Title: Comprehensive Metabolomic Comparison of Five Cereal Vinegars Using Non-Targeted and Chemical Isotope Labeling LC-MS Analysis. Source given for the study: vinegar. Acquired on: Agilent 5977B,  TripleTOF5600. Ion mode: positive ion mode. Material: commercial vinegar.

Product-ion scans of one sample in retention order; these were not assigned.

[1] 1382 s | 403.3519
Abundant (>33%) | 322.2682; 340.2832; 385.0659; 403.3483
Less abundant (8-33%) | 95.0506; 385.3256
Low abundance (<8%) | 62.0624

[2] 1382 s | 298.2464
Abundant (>33%) | 249.9895; 266.0232; 282.0382
Less abundant (8-33%) | 81.0720; 192.0077; 193.9832; 203.0002; 205.0179; 206.0173; 207.0405; 208.0245; 282.0537; 282.0698
Low abundance (<8%) | 73.0441

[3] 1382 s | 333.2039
Abundant (>33%) | 161.1312; 279.2246; 333.2051
Less abundant (8-33%) | 71.0877; 133.0995; 136.9317; 147.1152
Low abundance (<8%) | 67.0541; 107.0871

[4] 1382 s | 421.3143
Abundant (>33%) | 421.3201
Less abundant (8-33%) | 69.0733; 278.2167; 367.1507; 375.1745
Low abundance (<8%) | 81.0715; 155.1045

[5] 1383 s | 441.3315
Abundant (>33%) | 423.3194; 441.3260
Less abundant (8-33%) | 397.3141; 423.2754
Low abundance (<8%) | 95.0850; 361.2896

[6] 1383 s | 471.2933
Abundant (>33%) | 360.2460
Low abundance (<8%) | 112.0383

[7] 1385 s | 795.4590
Abundant (>33%) | 312.1552; 411.2231; 706.4135
Less abundant (8-33%) | 385.2473; 795.4547
Low abundance (<8%) | 84.0823; 183.1509; 211.1441; 296.1935; 361.2862; 383.2256; 621.3853; 706.3403

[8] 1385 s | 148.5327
Abundant (>33%) | 55.9375; 57.9367; 65.0424; 115.0571; 139.0587; 141.0721
Less abundant (8-33%) | 56.9681; 60.9893; 72.9344; 72.9400; 77.0359; 116.0539; 121.0289; 132.0767

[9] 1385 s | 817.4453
Abundant (>33%) | 817.4393
Less abundant (8-33%) | 574.3182; 615.3506
Low abundance (<8%) | 361.2864; 407.2394; 532.2896; 574.2847; 574.3376; 615.3044; 615.3312; 726.4758; 770.4232; 770.4566; 771.4733

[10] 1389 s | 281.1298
Abundant (>33%) | 151.0272; 248.9864
Less abundant (8-33%) | 57.0706; 73.0495; 98.9716; 119.0836; 149.0154; 150.0295; 152.9665; 198.9709; 203.0546
Low abundance (<8%) | 149.0292; 202.0473; 211.8956

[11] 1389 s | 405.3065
Abundant (>33%) | 405.3044
Less abundant (8-33%) | 279.2416; 297.2401
Low abundance (<8%) | 57.0733; 67.0558; 95.0887; 109.0979; 111.0806; 120.0790; 121.0987; 149.0206; 161.1402; 262.0450; 279.2191

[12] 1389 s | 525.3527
Abundant (>33%) | 441.3083; 441.3288; 489.3267; 507.3534; 525.3542
Less abundant (8-33%) | 150.0879; 151.0742; 344.2552; 346.2725; 471.3094; 507.3303
Low abundance (<8%) | 257.1887; 471.3397; 507.3821

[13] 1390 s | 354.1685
Abundant (>33%) | 336.2318
Less abundant (8-33%) | 103.0564
Low abundance (<8%) | 133.0988

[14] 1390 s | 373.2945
Abundant (>33%) | 73.0486; 224.9235; 251.9647; 252.9678; 267.0076; 268.9956; 357.0578; 357.0734
Less abundant (8-33%) | 180.9597; 250.9622; 250.9780; 266.0219; 268.0038; 283.0569

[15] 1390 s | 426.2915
Abundant (>33%) | 426.2853
Less abundant (8-33%) | 227.0403
Low abundance (<8%) | 172.8549; 385.1678

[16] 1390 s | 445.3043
Abundant (>33%) | 445.3006
Less abundant (8-33%) | 341.0139
Low abundance (<8%) | 73.0520; 147.0588; 181.0981; 271.1657

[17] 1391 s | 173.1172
Abundant (>33%) | 55.9381; 71.0631; 76.0238; 88.0194; 90.9030; 144.0825
Less abundant (8-33%) | 62.9842; 67.0581; 71.0682; 72.9385; 90.9779; 103.0341; 128.9561
Low abundance (<8%) | 84.9615

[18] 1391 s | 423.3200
Abundant (>33%) | 280.2316; 405.3051
Less abundant (8-33%) | 81.0670; 109.0983; 121.1033; 129.0731; 131.0883; 133.0995; 138.1399; 149.0283; 280.2475; 298.2501; 341.1756; 405.3281

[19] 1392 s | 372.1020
Abundant (>33%) | 266.9927; 267.9984; 356.0746
Less abundant (8-33%) | 73.0477; 222.9380; 249.9831; 250.9653; 251.9666; 265.0201; 266.0131; 282.0521; 355.0982
Low abundance (<8%) | 74.0524; 223.9230

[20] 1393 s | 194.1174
Abundant (>33%) | 77.0380; 107.0489; 135.0442; 194.1149
Less abundant (8-33%) | 50.0228; 51.0280; 58.0670; 79.0541; 121.0661; 134.8926
Low abundance (<8%) | 80.0515; 91.0553; 148.0453

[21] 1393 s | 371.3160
Abundant (>33%) | 250.9663; 266.9991; 355.0725
Less abundant (8-33%) | 73.0488; 248.9889; 281.0550
Low abundance (<8%) | 129.0546; 133.0146; 147.0677; 178.9637; 207.0342; 222.9357; 266.1616; 285.0140

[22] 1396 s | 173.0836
Abundant (>33%) | 55.9392; 67.0558; 90.9043; 144.0846; 173.0823
Less abundant (8-33%) | 62.9835; 67.9358; 71.0594; 71.0630; 72.9368; 88.0114; 90.9758; 103.0309
Low abundance (<8%) | 132.0004

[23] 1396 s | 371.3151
Abundant (>33%) | 250.9691; 266.9997
Less abundant (8-33%) | 73.0486; 222.9366; 248.9884; 265.0188; 281.0490; 355.0707
Low abundance (<8%) | 129.0547; 133.0149; 149.0468; 178.9651; 207.0299; 285.0110

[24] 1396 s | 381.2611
Abundant (>33%) | 381.2607
Less abundant (8-33%) | 363.2818
Low abundance (<8%) | 69.0729; 346.2436

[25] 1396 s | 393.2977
Abundant (>33%) | 393.2946
Less abundant (8-33%) | 149.0228; 150.0250; 175.0727; 311.1655
Low abundance (<8%) | 151.0222; 375.3123

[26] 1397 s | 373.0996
Abundant (>33%) | 268.9970
Less abundant (8-33%) | 73.0476; 250.9917; 252.9702; 266.9956; 267.0136; 281.0410; 357.0643; 357.0794
Low abundance (<8%) | 209.0322; 250.9661; 251.9641; 267.9931; 357.1070

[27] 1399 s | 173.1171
Abundant (>33%) | 76.0200; 88.0140; 90.9066; 144.0800
Less abundant (8-33%) | 55.9356; 67.0564; 69.0471; 71.0609; 72.9373; 77.0432; 90.9768; 103.0336; 128.0649; 128.9544

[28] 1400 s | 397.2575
Abundant (>33%) | 397.2560
Less abundant (8-33%) | 332.2592; 361.2819; 362.2603; 379.2955
Low abundance (<8%) | 55.0593; 70.0663; 88.0776; 147.1160; 261.0536; 361.2961; 362.2764

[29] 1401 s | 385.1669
Abundant (>33%) | 227.0316
Less abundant (8-33%) | 137.0960; 159.1132; 209.0312; 237.0260; 253.0634; 255.0317; 277.2061; 349.1418; 349.1524; 367.3278
Low abundance (<8%) | 67.0587; 72.9361; 134.9948

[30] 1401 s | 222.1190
Abundant (>33%) | 56.9667; 87.0463
Less abundant (8-33%) | 91.0559; 92.0538; 96.9976; 106.0700; 117.0455; 122.0711; 169.0509
Low abundance (<8%) | 53.0403; 67.0517; 115.0562; 150.0886

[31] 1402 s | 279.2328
Abundant (>33%) | 149.0229
Less abundant (8-33%) | 121.0289; 201.0428
Low abundance (<8%) | 65.0404; 93.0337; 173.0466; 183.0359

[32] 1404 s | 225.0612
Abundant (>33%) | 193.0006; 209.0313
Less abundant (8-33%) | 105.0348; 135.0153; 166.9838; 191.0057; 208.0320
Low abundance (<8%) | 72.9403; 73.0483; 134.9160; 162.9589; 169.0050; 207.0357; 209.0586

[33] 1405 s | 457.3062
Abundant (>33%) | 457.3021
Less abundant (8-33%) | 344.2446; 439.2932
Low abundance (<8%) | 91.0567; 96.0445; 146.0960; 164.0726; 227.1806; 245.1875; 302.2205; 344.2591; 349.1251; 362.2606

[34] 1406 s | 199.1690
Abundant (>33%) | 128.0609; 152.0613
Less abundant (8-33%) | 69.0714; 70.0655; 91.0562; 103.0526; 127.0575; 128.0516; 143.0517; 152.9610; 163.0905
Low abundance (<8%) | 51.0243; 77.0444

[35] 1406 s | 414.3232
Abundant (>33%) | 118.0849; 414.3200
Less abundant (8-33%) | 58.0669
Low abundance (<8%) | 59.0768

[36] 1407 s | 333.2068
Abundant (>33%) | 242.1528; 288.1574; 333.2106
Less abundant (8-33%) | 143.0915; 157.0957; 269.1928
Low abundance (<8%) | 67.0544; 79.0521; 145.1041; 166.9567; 169.1098; 185.1217; 214.1614; 315.2043

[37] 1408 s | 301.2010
Abundant (>33%) | 79.0558; 81.0353; 91.0553; 96.0383; 123.0783; 131.0883
Less abundant (8-33%) | 67.0562; 69.0776; 131.0762

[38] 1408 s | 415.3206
Abundant (>33%) | 369.1918
Less abundant (8-33%) | 119.0897; 211.0685; 302.1384
Low abundance (<8%) | 93.0742; 118.0916; 119.0982; 165.0548; 333.1595; 351.1954

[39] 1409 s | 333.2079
Abundant (>33%) | 172.1154; 214.1575; 242.1551
Less abundant (8-33%) | 67.0563; 72.9368; 81.0681; 187.1018; 279.2260; 288.1572
Low abundance (<8%) | 69.0717; 100.9356; 140.1458; 209.0823; 261.2216

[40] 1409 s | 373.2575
Abundant (>33%) | 73.0465; 75.0440; 252.9674; 266.9988; 268.9976; 357.0658
Less abundant (8-33%) | 67.0570; 133.0145; 250.9823; 266.0231; 267.9919; 281.0459; 283.0386; 356.1118

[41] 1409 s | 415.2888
Abundant (>33%) | 211.0635; 351.1861; 369.1945
Less abundant (8-33%) | 415.2861
Low abundance (<8%) | 118.0846; 153.0223; 167.0360; 333.1595; 333.1826

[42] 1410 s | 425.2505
Abundant (>33%) | 335.2199; 425.2510
Less abundant (8-33%) | 353.2297; 365.1825
Low abundance (<8%) | 113.0294; 242.1564

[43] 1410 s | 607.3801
Abundant (>33%) | 282.1894; 494.3097; 579.4011; 607.3753
Less abundant (8-33%) | 86.0970; 185.1279; 225.1932; 310.1711; 378.2230; 393.2463; 395.2695; 491.3152; 494.2669; 579.3699

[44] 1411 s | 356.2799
Abundant (>33%) | 267.9987
Less abundant (8-33%) | 55.0577; 259.8615; 338.1312
Low abundance (<8%) | 73.0507; 251.9646

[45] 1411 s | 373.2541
Abundant (>33%) | 268.9943; 357.0714
Less abundant (8-33%) | 73.0472; 209.0360; 248.9863; 250.9635; 250.9859; 252.9618; 266.9791; 267.0025; 268.0013; 283.0396; 285.1537
Low abundance (<8%) | 81.0721

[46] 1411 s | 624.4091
Abundant (>33%) | 181.1317; 282.1810; 494.3085; 589.3604; 607.3693; 624.4155
Less abundant (8-33%) | 253.1937; 378.2390; 393.2515; 423.2497; 579.3882; 589.3949; 607.3885; 607.4010

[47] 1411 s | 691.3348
Abundant (>33%) | 645.3297
Less abundant (8-33%) | 645.2742
Low abundance (<8%) | 301.1382; 413.2734

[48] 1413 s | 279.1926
Abundant (>33%) | 149.0226
Less abundant (8-33%) | 121.0275; 201.0462
Low abundance (<8%) | 65.0408; 77.0422; 93.0340; 173.0509

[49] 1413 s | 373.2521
Abundant (>33%) | 252.9624; 267.0042; 268.0015; 268.9965; 357.0685
Less abundant (8-33%) | 73.0486; 175.0381; 215.0761; 224.9385; 250.9861; 265.0213; 283.0452; 285.1474; 356.2276

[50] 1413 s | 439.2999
Abundant (>33%) | 349.2749

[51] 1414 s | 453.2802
Abundant (>33%) | 363.2615; 435.3138
Less abundant (8-33%) | 77.0396; 302.2108

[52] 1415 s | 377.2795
Abundant (>33%) | 145.0627; 175.0739; 183.0834; 200.0772; 201.0951; 288.1884; 342.2459; 359.2770
Less abundant (8-33%) | 147.0867; 149.1127; 165.0699; 215.1083; 253.1747; 271.1759

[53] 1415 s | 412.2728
Abundant (>33%) | 412.2789
Less abundant (8-33%) | 185.0871
Low abundance (<8%) | 334.1842

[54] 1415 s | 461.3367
Abundant (>33%) | 443.3234; 461.3335
Less abundant (8-33%) | 264.8080; 348.2804; 443.3008
Low abundance (<8%) | 348.2962

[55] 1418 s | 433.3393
Abundant (>33%) | 433.3353
Less abundant (8-33%) | 149.0197
Low abundance (<8%) | 161.1393

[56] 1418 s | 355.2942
Abundant (>33%) | 165.0696; 302.2405
Less abundant (8-33%) | 73.0514; 95.0845; 121.0985; 135.1202; 141.1315; 207.0669; 250.9587; 266.9894; 267.0049; 277.2200; 295.2182; 295.2322

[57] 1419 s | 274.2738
Abundant (>33%) | 201.0480
Less abundant (8-33%) | 77.0378; 173.0473
Low abundance (<8%) | 128.0634; 171.0377; 173.0526; 183.0404

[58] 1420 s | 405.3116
Abundant (>33%) | 149.0162; 279.2345
Less abundant (8-33%) | 81.0711; 145.1040; 161.1259; 243.2082; 261.2227; 314.0940; 369.2673
Low abundance (<8%) | 149.1291; 298.0812

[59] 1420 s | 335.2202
Abundant (>33%) | 149.0208
Less abundant (8-33%) | 81.0701; 181.1235

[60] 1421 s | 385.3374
Abundant (>33%) | 293.1830; 349.1825; 367.3194
Less abundant (8-33%) | 149.0961; 385.3391
